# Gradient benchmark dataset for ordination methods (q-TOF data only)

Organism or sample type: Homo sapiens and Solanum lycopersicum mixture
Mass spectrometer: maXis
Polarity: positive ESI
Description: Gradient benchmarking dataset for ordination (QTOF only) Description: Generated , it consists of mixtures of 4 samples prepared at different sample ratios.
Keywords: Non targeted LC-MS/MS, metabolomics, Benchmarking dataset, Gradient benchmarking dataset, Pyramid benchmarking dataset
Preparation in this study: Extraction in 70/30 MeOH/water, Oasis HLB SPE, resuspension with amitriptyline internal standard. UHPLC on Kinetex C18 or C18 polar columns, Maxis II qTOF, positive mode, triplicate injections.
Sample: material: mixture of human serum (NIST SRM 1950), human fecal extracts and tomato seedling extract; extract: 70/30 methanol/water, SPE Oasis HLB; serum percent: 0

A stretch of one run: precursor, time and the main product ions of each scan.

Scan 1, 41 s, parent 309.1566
>33%: 181.0491 225.0760 231.0661 275.0916 | 8-33%: 129.0246 151.0393 182.0523 260.0639 276.0948 | <8%: 104.1079 141.0718 146.0362 146.0586 153.0536 166.0638 169.0513 173.0515 187.0424 187.0724 188.0466 202.0583 211.0730 214.0299 214.0618 215.0318 216.0370 216.0687 220.0394 226.0796 232.0678 242.0587 259.0256 263.0641 274.0513 276.0534 293.0781

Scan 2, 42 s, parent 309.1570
>33%: 181.0490 225.0763 231.0641 275.0921 | 8-33%: 129.0246 182.0489 226.0803 232.0689 242.0566 260.0684 275.0555 276.0951 | <8%: 151.0394 169.0513 173.0536 186.0700 187.0331 198.0339 201.0558 203.0355 210.0505 211.0788 214.0622 216.0686 220.0323 225.0380 235.0706 245.0465 259.0255 259.0579 261.0687 262.0601 263.0703 274.0519 277.0900 291.0637

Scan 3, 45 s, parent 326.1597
>33%: 148.0605 220.1199 | 8-33%: 107.0492 221.1159 | <8%: 108.0524 110.9715 115.0422 136.0595 144.0737 146.0561 149.0723 162.0789 178.0439 187.0388 202.1024 222.1331 252.1157 271.1117 326.1631

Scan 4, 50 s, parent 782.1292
>33%: 144.0806 | 8-33%: 145.0856 622.0289 | <8%: 161.1067 623.0309

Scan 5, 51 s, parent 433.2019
>33%: 433.2032 | 8-33%: 144.0810 | <8%: 137.0574 153.0576 210.0241 212.0897 278.0253 315.2038 389.1717

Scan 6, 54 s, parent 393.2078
>33%: 393.2105 | 8-33%: 84.0758 149.0258 179.0389 223.0566 224.0597 | <8%: 120.0820 139.0296 144.0745 150.0293 190.9614 232.1002 271.1089 273.1336 285.1103 391.1609

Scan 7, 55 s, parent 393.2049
>33%: 393.2106 | 8-33%: 139.0412 153.0119 223.0592 246.0832 287.0592 303.0521 | <8%: 81.0649 136.0725 149.0251 179.0060 184.0724 205.0518 209.0445 212.1017 219.0282 224.0650 238.0525 247.0643 276.0416 311.1797 373.9662 376.1517

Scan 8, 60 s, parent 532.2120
>33%: 473.1432 | 8-33%: 265.0868 275.0885 293.0865 342.1020 474.1479 475.1570 | <8%: 109.0523 139.0725 143.0394 149.0928 161.0593 275.0573 289.1457 294.0967 297.1130 319.0757 325.1116 413.0898 532.2160

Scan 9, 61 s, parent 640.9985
>33%: 602.0235 | 8-33%: 601.9594 603.0212 | <8%: 98.0635 171.9624 273.9217 288.9958 339.2073 477.9985 517.9993 537.9986 540.0000 541.0063 542.0211 582.0131 583.0151 619.9552 622.0351 637.9738 640.9991

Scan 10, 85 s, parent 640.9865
>33%: 602.0193 | 8-33%: 333.0558 393.9713 518.0150 540.0087 582.0155 599.9608 603.0218 637.9813 | <8%: 366.0718 375.1361 455.9519 498.0175 517.9915 519.9911 562.0089 597.9756

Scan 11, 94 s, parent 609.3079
>33%: 303.0491 609.3093 | 8-33%: 304.0541

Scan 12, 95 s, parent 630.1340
>33%: 303.0493 331.1011 | 8-33%: 129.0529 143.0030 201.0038 219.0167 273.0287 304.0562 324.0197 325.0277 347.0627 377.0179 378.0242 395.0255 401.0285 419.0286 | <8%: 215.0052 227.0237 289.0657 332.0995 473.0401 485.0210 485.0531 487.0883 503.0561 622.0272

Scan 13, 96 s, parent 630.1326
>33%: 303.0511 331.0982 | 8-33%: 129.0547 158.9967 201.0079 203.0268 219.0169 304.0523 324.0235 325.0303 340.9989 377.0204 378.0196 395.0269 419.0287 485.0430 | <8%: 85.0327 99.0448 110.9750 161.0104 177.0056 182.9994 185.0106 191.0161 237.0374 243.0829 253.0416 273.0339 359.0049 396.0323 401.0277 420.0291 487.0783 503.0465 504.0452 521.0581

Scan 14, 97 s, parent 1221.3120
>33%: 303.0498 | 8-33%: 304.0513 465.1007

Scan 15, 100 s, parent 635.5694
>33%: 331.0990 622.0245 633.1424 | 8-33%: 219.0147 303.0497 324.0214 325.0312 332.1022 333.0998 340.9909 377.0177 395.0302 540.0062 | <8%: 164.9869 185.0426 201.0071 237.0279 261.0394 273.0236 303.1109 304.0550 326.0266 336.1718 337.2085 339.2213 390.9735 397.0413 401.0314 448.0096 475.9870 477.9817 485.0247 487.1022 503.0557 623.0350

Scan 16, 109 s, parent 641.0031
>33%: 602.0228 | 8-33%: 582.0114 601.9467 603.0224 | <8%: 131.0724 235.1549 287.9513 520.0035 599.9563 622.0225 630.9916

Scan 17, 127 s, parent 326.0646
>33%: 136.0756 164.0707 | 8-33%: 126.0874 182.0812 279.0791 | <8%: 97.1001 153.0165 165.0463 165.0686 222.0793

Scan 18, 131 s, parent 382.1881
>33%: 115.9583 155.0668 169.9641 190.0635 203.0842 216.0179 229.0639 242.1105 243.0630 252.1007 313.2034 321.1210 321.2086 332.1010 379.1814

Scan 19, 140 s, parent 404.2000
>33%: 117.9589 175.1267 180.0771 245.1418 251.0842 261.1013 321.2096 337.2032 339.2179 340.2242 349.1799 393.2077 | 8-33%: 115.9730 189.0379 241.1548 331.1701 338.8249 347.1691

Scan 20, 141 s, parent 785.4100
>33%: 785.4128 | <8%: 164.1428 307.1802 343.0804 438.0746 622.0394

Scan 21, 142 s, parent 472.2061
>33%: 178.0970 196.1083 | 8-33%: 184.1046 197.1124 472.2065 | <8%: 110.0690 179.1018

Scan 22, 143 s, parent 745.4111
>33%: 745.4218 | <8%: 133.0921 187.1481 230.1065 372.1973 475.0839 664.0371 705.9830 742.3909

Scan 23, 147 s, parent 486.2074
>33%: 427.1400 | 8-33%: 308.1058 383.1165 428.1428 | <8%: 123.0408 133.0644 135.0459 155.0776 232.0850 237.0677 237.0915 243.0844 244.0954 257.0499 263.0687 263.8649 277.0840 281.1040 315.1234 323.1226 337.1123 339.2256 352.1316 367.0871 412.1146

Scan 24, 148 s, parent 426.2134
>33%: 120.0803 180.1035 181.1053 251.0805 347.1664 349.1867 391.1947 | 8-33%: 95.0513 124.0766 129.1006 155.0769 158.0471 188.0797 190.0565 207.0508 243.0926 293.0958 295.1880 298.1190 331.2182 339.2181 419.2255

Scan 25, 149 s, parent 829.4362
>33%: 829.4440 | <8%: 115.0910 209.0740 217.1334 240.1250 253.1208 626.4689

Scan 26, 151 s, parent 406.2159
>33%: 321.2168 339.2215 406.2212 | 8-33%: 110.0689 123.0422 139.0095 149.0617 153.0196 175.0297 191.1040 204.1025 214.1151 232.1097 234.1389 239.1234 264.0799 333.1966 337.2090 340.2237 345.1880 377.1539 404.2141

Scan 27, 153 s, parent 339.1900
>33%: 136.0751 164.0709 | 8-33%: 165.0709 182.0807 | <8%: 137.0791

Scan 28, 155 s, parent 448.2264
>33%: 79.0575 122.0731 133.0836 147.0398 151.0354 165.0506 237.0744 268.1638 269.0866 281.1000 299.1495 316.6609 339.2184 375.2122 393.2202 430.3254 435.2223 445.2015

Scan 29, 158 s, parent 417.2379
>33%: 161.1310 255.2128 273.2198 398.3422 | 8-33%: 89.0609 109.1011 114.0926 133.0815 147.1154 162.1375 169.0820 173.1378 200.9808 211.0662 238.0382 241.0750 245.0712 256.0490 256.2155 263.1383 337.2101 339.2115 345.1171

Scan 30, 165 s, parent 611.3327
>33%: 345.1808 470.2668 486.2589 611.3351 | 8-33%: 133.0845 166.0866 180.0997 346.1793 471.2693 487.2569 608.8167 | <8%: 89.0620 111.0428 123.0470 124.0736 142.0820 177.1107 178.0857 217.1124 218.1152 261.1328 303.0603 327.1720 343.1635 344.1750 347.1834 349.1824 365.1626 393.2084 437.2371 472.2710 488.2733 593.3521 608.3165 609.3191 609.8080

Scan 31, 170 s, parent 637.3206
>33%: 343.1645 344.1719 | 8-33%: 345.1772 469.2574 512.2345 637.3245 | <8%: 470.2630 513.2441

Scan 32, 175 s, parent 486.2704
>33%: 361.1864 | 8-33%: 178.0956 362.1890 486.2733 | <8%: 144.0740 166.0890 168.0640 181.0378 182.0892 196.1066 203.0593 211.0728 245.1380 343.1363 343.1733 344.1805 360.1800 363.1985 378.9615

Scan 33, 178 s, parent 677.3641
>33%: 677.3662 | 8-33%: 133.0869 437.2328 481.2562 674.3645 674.8565 | <8%: 111.0471 129.0999 131.0758 149.0591 175.0923 177.1098 180.0998 199.0998 205.0772 231.0720 261.1300 287.1548 305.1491 331.1169 331.1740 337.1100 349.1836 364.1860 377.1886 393.2070 463.2457 474.1761 482.2602 488.1558 503.2438 525.2884 526.2758 569.3212 675.3451 675.3788

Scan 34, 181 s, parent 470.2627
>33%: 345.1823 | 8-33%: 166.0848 180.1000 251.0777 271.2064 285.1589 344.1700 346.1868 412.3160 470.2696 | <8%: 110.0718 121.0930 126.0888 130.0639 145.0981 147.1168 149.0964 175.1138 197.1369 252.0799 253.1911 272.1493 277.0979 295.1138 303.1653 304.1740 327.1704 345.1336 346.1313 347.1831 367.1372 368.1501 383.2978 400.0933 413.3234 414.3409

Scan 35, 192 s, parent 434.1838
>33%: 416.3529 | 8-33%: 147.1174 161.1322 219.0187 255.2095 273.2200 398.3462 417.3566 432.3442 | <8%: 97.0297 120.0797 126.1286 127.0373 145.0500 158.9941 162.1331 189.0050 194.9910 201.0009 237.0302 243.0158 256.2109 261.0219 263.1140 279.0429 290.1031 346.0568 363.0624 381.0696 399.3392 431.3425

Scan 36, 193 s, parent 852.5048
>33%: 852.5098 | <8%: 107.0514 362.1273 477.2352 528.7841 850.4979

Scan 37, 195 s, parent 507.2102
>33%: 158.0963 165.0555 188.0705 214.0852 | 8-33%: 133.0655 154.0665 215.0866 231.1122 285.1133 303.1202 446.3282 | <8%: 120.0840 123.0457 136.0680 157.0896 167.0690 168.0798 180.1027 185.1075 232.1201 248.0488 267.0817 286.1275 289.2180 352.0891 370.0997 405.2007

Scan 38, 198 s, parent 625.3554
>33%: 622.0289 | 8-33%: 468.2484 540.0065 623.0323 | <8%: 344.1730 469.2532 477.9886 541.0077 558.0177 593.3331

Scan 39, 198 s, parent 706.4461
>33%: 706.4519 | <8%: 84.9124 129.1017 136.0740 159.0874 283.1734 301.1372 319.1887 403.1387 414.2473 416.3659 578.4062 582.0047 644.0101

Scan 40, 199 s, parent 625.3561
>33%: 622.0288 | 8-33%: 468.2490 540.0065 623.0319 | <8%: 344.1717 393.9705 469.2532 475.9930 477.9887 541.0076 558.0183 593.3319
